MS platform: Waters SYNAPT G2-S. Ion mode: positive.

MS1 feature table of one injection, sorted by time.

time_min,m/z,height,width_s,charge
9.22,441.321,6.7e2,14,-
9.24,700.520,3.3e3,8,1
9.24,761.579,1.6e3,6,-
9.24,788.570,1.5e3,8,1
9.24,846.648,1.4e3,6,1
9.24,381.277,1.0e3,4,-
9.24,397.250,6.3e2,6,-
9.24,721.449,5.7e2,9,-
9.24,677.474,5.5e2,19,1
9.24,866.682,4.7e2,22,-
9.24,885.608,4.0e2,23,-
9.24,640.484,3.7e2,11,-
9.26,716.551,4.0e3,6,1
9.26,656.494,3.3e3,7,1
9.26,744.545,2.7e3,7,1
9.26,788.579,1.0e3,9,-
9.26,947.668,7.4e2,3,-
9.26,507.389,4.7e2,5,-
9.26,595.449,4.4e2,6,-
9.27,628.499,6.6e3,3,1
9.27,814.588,6.4e3,6,1
9.27,672.525,3.9e3,4,1
9.27,858.615,3.8e3,6,1
9.27,864.677,2.5e3,26,-
9.27,612.468,2.4e3,9,1
9.27,902.640,1.9e3,5,1
9.27,589.373,1.4e3,4,1
9.27,529.370,1.3e3,4,-
9.27,568.443,1.3e3,7,-
9.27,677.423,9.0e2,6,1
9.27,595.440,9.0e2,6,-
9.27,555.383,8.9e2,7,-
9.27,489.288,8.2e2,49,-
9.27,835.521,7.4e2,9,-
9.27,946.666,7.3e2,7,-
9.27,776.535,6.6e2,10,-
9.27,772.581,5.3e2,5,-
9.27,649.430,4.7e2,7,-
9.29,573.396,1.4e3,5,-
9.29,250.178,1.3e3,4,-
9.29,424.283,1.2e3,4,-
9.29,551.415,1.1e3,9,-
9.29,633.396,1.0e3,12,-
9.29,617.425,9.7e2,8,-
9.29,237.148,9.2e2,6,-
9.29,605.403,6.0e2,7,-
9.29,782.595,4.8e2,28,-
9.29,467.278,4.6e2,25,-
9.29,661.448,4.4e2,8,-
9.29,661.500,4.4e2,24,1
9.29,886.615,3.9e2,12,-
9.31,496.421,6.5e3,4,1
9.31,703.438,2.5e3,6,1
9.31,511.359,1.7e3,5,-
9.31,665.482,1.6e3,7,1
9.31,550.431,1.2e3,9,1
9.31,523.419,1.2e3,6,-
9.31,791.492,1.1e3,6,1
9.31,328.322,9.7e2,5,-
9.31,745.538,7.0e2,16,-
9.31,556.444,6.0e2,24,-
9.31,753.537,6.0e2,7,1
9.31,835.511,5.7e2,7,-
9.31,870.648,5.4e2,18,-
9.31,199.180,5.2e2,49,-
9.31,820.558,4.8e2,15,-
9.31,677.506,4.0e2,8,-
9.31,402.362,3.8e2,11,-
9.32,435.368,6.0e3,4,1
9.32,555.386,5.3e3,4,1
9.32,452.394,5.0e3,4,1
9.32,309.279,4.3e3,7,1
9.32,347.316,3.7e3,4,-
9.32,571.361,3.1e3,4,1
9.32,325.272,2.3e3,6,-
9.32,533.405,2.2e3,4,1
9.32,369.298,2.1e3,4,-
9.32,479.394,1.8e3,4,-
9.32,151.097,1.7e3,4,-
9.32,385.270,1.6e3,4,-
9.32,747.465,1.5e3,7,1
9.32,687.465,1.4e3,7,-
9.32,865.678,1.3e3,26,-
9.32,133.086,1.2e3,6,-
9.32,429.297,1.2e3,6,-
9.32,408.368,1.0e3,4,-
9.32,731.492,8.7e2,8,-
9.32,815.575,7.1e2,13,-
9.32,527.333,6.3e2,9,-
9.32,577.335,6.3e2,12,-
9.32,689.478,5.6e2,9,-
9.32,177.112,4.7e2,17,-
9.32,386.398,4.1e2,5,-
9.34,594.457,5.5e3,5,1
9.34,599.413,4.7e3,4,-
9.34,615.387,4.2e3,5,1
9.34,577.431,3.9e3,5,1
9.34,659.413,3.6e3,6,1
9.34,621.457,3.0e3,5,1
9.34,643.439,2.8e3,5,-
